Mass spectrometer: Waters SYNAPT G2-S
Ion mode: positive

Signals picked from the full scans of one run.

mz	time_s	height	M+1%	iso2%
313.882	18	2.9e2	-	-
136.931	37	3.4e3	-	-
124.087	46	3.7e3	-	-
173.093	46	2.4e3	-	-
174.113	46	2.2e3	-	-
156.102	46	2.2e3	-	-
147.003	46	2.1e3	-	-
157.061	46	1.3e3	-	-
158.092	46	1.1e3	-	-
241.031	46	7.7e2	-	-
204.086	51	2.5e3	-	-
205.068	51	2.3e3	-	-
219.048	51	1.8e3	-	-
248.111	51	1.6e3	-	-
186.076	51	7.7e2	-	-
156.065	51	6.9e2	-	-
314.085	54	3.5e3	-	-
137.060	54	3.5e3	-	-
158.118	54	3.2e3	-	-
313.063	54	2.8e3	-	-
150.056	54	2.2e3	-	-
183.076	54	1.8e3	-	-
369.059	54	1.8e3	-	-
224.053	54	1.8e3	-	-
154.086	54	1.4e3	-	-
308.086	54	1.0e3	-	-
261.988	54	7.6e2	-	-
240.096	59	3.7e3	-	-
248.149	59	3.6e3	-	-
110.035	59	3.6e3	-	-
124.050	59	3.3e3	-	-
199.021	59	3.0e3	-	-
128.071	59	2.7e3	-	-
148.040	59	1.9e3	-	-
182.067	59	1.8e3	-	-
124.991	59	1.7e3	-	-
245.096	59	1.7e3	-	-
344.089	59	1.5e3	-	-
228.085	59	1.5e3	-	-
197.054	59	1.5e3	-	-
469.103	59	1.4e3	-	-
364.062	59	1.4e3	-	-
188.128	59	1.0e3	-	-
169.049	59	9.8e2	-	-
173.961	59	6.4e2	-	-
204.063	63	3.4e3	-	-
168.063	63	3.1e3	-	-
196.083	63	2.9e3	-	-
224.067	63	2.9e3	-	-
383.094	63	2.8e3	-	-
261.094	63	2.7e3	-	-
311.073	63	2.7e3	-	-
200.103	63	2.4e3	-	-
240.085	63	2.0e3	-	-
227.139	63	2.0e3	-	-
222.073	63	1.8e3	-	-
180.102	63	1.6e3	-	-
313.082	63	1.4e3	-	-
263.075	63	1.0e3	-	-
276.180	63	8.4e2	-	-
156.987	63	7.9e2	-	-
170.118	63	6.1e2	-	-
311.123	66	3.4e3	-	-
181.097	66	2.9e3	-	-
274.103	66	2.8e3	-	-
269.160	66	2.7e3	-	-
366.177	66	2.5e3	-	-
199.108	66	2.4e3	-	-
256.093	66	2.1e3	-	-
275.123	66	2.1e3	-	-
213.124	66	1.8e3	-	-
112.051	66	1.7e3	-	-
406.169	66	1.5e3	-	-
211.108	66	1.2e3	-	-
260.074	66	1.1e3	-	-
190.016	66	1.0e3	-	-
194.079	66	1.0e3	-	-
148.061	66	9.4e2	-	-
358.104	66	9.3e2	-	-
379.084	66	7.6e2	-	-
182.045	66	5.9e2	-	-
260.056	66	5.4e2	-	-
138.091	66	4.8e2	-	-
149.023	71	3.7e3	-	-
143.034	71	2.8e3	-	-
198.074	71	2.8e3	-	-
253.117	71	2.2e3	-	-
442.105	71	2.0e3	-	-
300.051	71	1.9e3	-	-
274.165	71	1.7e3	-	-
229.032	71	1.6e3	-	-
224.102	71	1.4e3	-	-
171.088	71	1.4e3	-	-
200.128	71	1.4e3	-	-
375.187	71	1.2e3	-	-
406.096	71	1.1e3	-	-
281.074	71	1.0e3	-	-
268.079	71	8.0e2	-	-
336.121	71	7.8e2	-	-
397.170	71	5.1e2	-	-
267.076	75	2.4e3	-	-
270.095	75	2.2e3	-	-
169.097	75	1.6e3	-	-
301.052	75	1.6e3	-	-
221.065	75	9.5e2	-	-
208.062	75	9.5e2	-	-
149.071	75	7.9e2	-	-
164.930	75	7.0e2	-	-
185.042	79	2.7e3	-	-
237.086	79	2.4e3	-	-
196.097	79	2.0e3	-	-
209.129	79	2.0e3	-	-
118.065	79	1.9e3	-	-
185.092	79	1.6e3	-	-
196.059	79	1.6e3	-	-
226.107	79	1.0e3	-	-
197.079	79	9.5e2	-	-
316.083	79	8.3e2	-	-
179.082	79	7.4e2	-	-
365.044	83	3.5e3	-	-
199.058	83	3.3e3	-	-
187.058	83	2.8e3	-	-
273.059	83	2.8e3	17	-
256.118	83	2.7e3	-	-
167.089	83	2.2e3	-	-
149.060	83	2.0e3	-	-
198.088	83	1.5e3	-	-
359.036	83	1.4e3	-	-
173.043	83	1.3e3	-	-
135.055	83	8.7e2	-	-
381.017	83	7.8e2	-	-
244.062	88	3.1e3	-	-
112.076	88	2.4e3	-	-
158.081	88	2.2e3	-	-
429.097	88	2.2e3	-	-
261.098	88	2.1e3	-	-
205.052	88	1.9e3	-	-
140.082	88	1.7e3	-	-
152.107	91	3.7e3	-	-
295.090	91	3.4e3	-	-
212.103	91	3.4e3	-	-
132.044	91	3.3e3	-	-
279.095	91	3.1e3	-	-
265.055	91	1.1e3	-	-
250.960	91	1.0e3	-	-
234.061	91	6.9e2	-	-
229.068	95	3.1e3	-	-
289.089	95	1.9e3	-	-
113.964	95	1.5e3	-	-
190.933	95	1.0e3	-	-
242.046	99	1.8e3	-	-
137.988	99	1.3e3	-	-
248.056	99	1.2e3	-	-
124.076	103	3.7e3	-	-
254.115	103	2.7e3	-	-
253.067	103	2.4e3	-	-
298.089	103	1.7e3	-	-
301.117	103	1.5e3	-	-
110.035	108	3.6e3	-	-
188.035	108	3.4e3	-	-
325.053	108	3.1e3	-	-
252.086	108	3.1e3	-	-
237.087	108	2.8e3	-	-
126.055	108	2.8e3	-	-
240.086	108	2.6e3	-	-
357.212	108	2.2e3	-	-
170.081	111	2.9e3	-	-
140.070	111	2.9e3	-	-
100.076	111	2.5e3	-	-
146.096	111	2.5e3	-	-
215.139	111	2.4e3	-	-
239.139	111	1.8e3	-	-
241.068	116	3.5e3	-	-
252.123	116	3.2e3	-	-
155.070	116	3.2e3	-	-
145.063	116	2.9e3	-	-
274.092	116	2.6e3	-	-
178.086	116	2.5e3	-	-
222.112	116	2.5e3	-	-
282.144	116	2.2e3	-	-
259.077	116	2.0e3	-	-
215.089	120	3.2e3	-	-
304.122	120	3.2e3	-	-
194.080	120	3.1e3	-	-
183.065	120	2.8e3	-	-
227.139	120	2.6e3	-	-
141.091	120	1.9e3	-	-
193.048	120	1.8e3	-	-
234.077	120	1.6e3	-	-
151.075	124	3.7e3	-	-
236.092	124	3.2e3	-	-
130.087	124	3.0e3	-	-
273.094	124	3.0e3	-	-
355.098	124	2.9e3	-	-
370.130	124	2.8e3	-	-
443.151	129	3.2e3	-	-
415.157	129	2.8e3	-	-
337.136	129	2.8e3	-	-
266.101	129	2.6e3	-	-
443.188	129	2.5e3	-	-
